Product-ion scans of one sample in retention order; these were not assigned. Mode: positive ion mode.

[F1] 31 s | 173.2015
51.9399 2
55.9343 100
71.9292 3
72.9370 15
73.9447 7
90.9031 2
90.9475 13
96.9609 6
105.9347 4
113.9636 4
114.9714 3
128.9508 9

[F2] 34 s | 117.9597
58.0650 100
59.0728 63
59.9301 5
72.9369 2
76.9328 9
94.9434 4

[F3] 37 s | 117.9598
58.0650 100
59.0728 62
59.9301 4
76.9329 8
94.9434 3

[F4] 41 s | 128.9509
59.9985 4
60.0807 3
61.0840 2
68.9820 5
69.9337 3
69.9828 25
83.0145 17
86.9926 16
87.9934 76
100.0242 4
101.0252 42
105.0032 21
106.0041 100
119.0360 11
123.0138 3
124.0148 13

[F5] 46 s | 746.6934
122.9270 100
124.9251 4
190.9161 16
206.8664 3
206.8905 31
208.8884 3
208.9773 5
258.9053 3
274.8800 12
290.8542 6
292.8489 2

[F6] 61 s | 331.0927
92.0763 7
150.0558 32
151.0629 7
157.9243 6
212.0723 57
213.0561 25
230.0843 9
240.0678 100
241.0514 18
250.0522 42
258.0779 48
268.0627 58
268.0853 5
278.0476 22
286.0742 18
296.0578 26

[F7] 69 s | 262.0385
55.9349 5
72.9374 6
91.0548 16
119.0498 27
123.0446 14
136.0766 100
169.0370 5
191.0712 8
201.7832 5

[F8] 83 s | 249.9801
72.9374 6
100.8665 5
104.0501 19
116.8571 5
122.0604 10
150.0563 21
177.9964 100
191.9751 8
205.9919 17

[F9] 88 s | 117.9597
58.0654 100
59.0732 62
59.9305 4
76.9333 7
94.9441 3

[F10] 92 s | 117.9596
58.0650 100
59.0728 62
59.9301 4
76.9328 6
94.9433 3

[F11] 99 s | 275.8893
70.0655 17
98.0606 37
147.0452 6
162.0321 7
162.8784 16
175.0400 11
180.8895 55
190.0274 50
190.8742 19
205.0511 100
208.8849 57
226.8955 19

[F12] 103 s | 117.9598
58.0650 100
59.0728 65
59.9301 3
76.9328 7
94.9433 2

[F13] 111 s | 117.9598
58.0650 100
59.0728 63
59.9301 3
76.9328 7
94.9434 3

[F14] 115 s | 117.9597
58.0650 100
59.0728 60
59.9301 3
76.9328 6
94.9434 3

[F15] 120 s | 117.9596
58.0654 100
59.0732 64
59.9305 3
76.9333 6
94.9440 3

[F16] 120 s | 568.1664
167.0706 48
175.0393 14
235.0758 9
253.0859 6
263.0706 21
280.0978 7
281.0814 22
295.0973 7
308.0661 6
308.0944 6
309.0763 21
313.1075 28
323.0916 55
325.0946 8
326.0792 10
340.1180 38
341.1020 100
358.1284 15

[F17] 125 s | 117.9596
58.0650 100
59.0728 62
59.9301 3
76.9328 7
94.9434 3

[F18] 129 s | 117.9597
58.0651 100
59.0729 63
59.9302 3
76.9329 5
94.9435 2

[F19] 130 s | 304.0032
58.0650 10
86.9160 5
119.0489 28
130.9629 8
147.0441 100
153.9793 6
157.9664 9
172.9734 8
180.8880 10
191.9869 7
193.7777 6
208.8832 35
266.8475 5

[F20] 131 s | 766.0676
119.0493 3
147.0449 100
157.9669 4
167.8528 3
173.9610 3
189.9554 3
218.9763 2
229.2220 2
245.9998 12
259.9789 17
260.9848 4
272.9872 11
275.9742 13
277.9893 12
278.9974 3
285.9949 31

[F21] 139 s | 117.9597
58.0650 100
59.0728 63
59.9301 3
76.9328 6
94.9435 2

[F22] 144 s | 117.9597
58.0650 100
59.0728 62
59.9301 3
76.9328 6
94.9434 2

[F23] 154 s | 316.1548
58.0654 100
107.0498 48
115.0548 2
121.0653 3
123.0450 6
145.0659 2
149.0468 2
149.0605 3
151.0602 2
165.0555 2
177.0557 6
191.0957 25
192.1033 8
231.8585 2
235.0777 4
238.2956 3
271.0984 3
316.1562 5

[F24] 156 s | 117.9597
58.0650 100
59.0728 62
59.9301 3
76.9327 5
94.9434 3

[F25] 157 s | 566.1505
239.0743 6
266.8434 5
267.0655 21
271.0961 8
284.0689 83
299.0921 100
310.1064 7
311.0937 8
327.0863 32
360.6814 6

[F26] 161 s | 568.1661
167.0698 21
235.0754 12
253.0860 7
263.0701 16
281.0804 28
291.0649 7
295.0972 8
308.0928 7
309.0754 22
313.1071 33
323.0908 62
325.0929 7
326.0443 7
326.0783 11
330.1331 8
340.1172 29
341.1012 100
358.1276 11

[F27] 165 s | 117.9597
58.0650 100
59.0728 62
59.9301 2
76.9328 5

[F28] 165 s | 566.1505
124.9016 4
167.0701 4
173.0245 4
239.0706 4
251.0719 4
253.0874 4
267.0660 27
271.0969 11
283.0974 6
284.0687 79
299.0923 100
310.1071 6
311.0908 11
312.0623 5
327.0871 39
340.0846 4

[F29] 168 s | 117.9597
58.0650 100
59.0728 61
59.9301 2
76.9328 5

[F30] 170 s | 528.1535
107.0489 16
137.0594 6
145.0644 3
175.0750 9
237.0925 10
269.1179 100
269.1495 5
286.1447 79
349.0741 14
366.1018 21
448.1956 4
466.4987 4

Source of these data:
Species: Piper
MS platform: Orbitrap ID-X
Preparation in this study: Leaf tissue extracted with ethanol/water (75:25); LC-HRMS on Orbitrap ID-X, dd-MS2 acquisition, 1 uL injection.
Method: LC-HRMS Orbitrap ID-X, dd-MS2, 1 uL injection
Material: leaf
Extract: ethanol/water 75:25
Title: Piper Plants LC-HRMS Screening
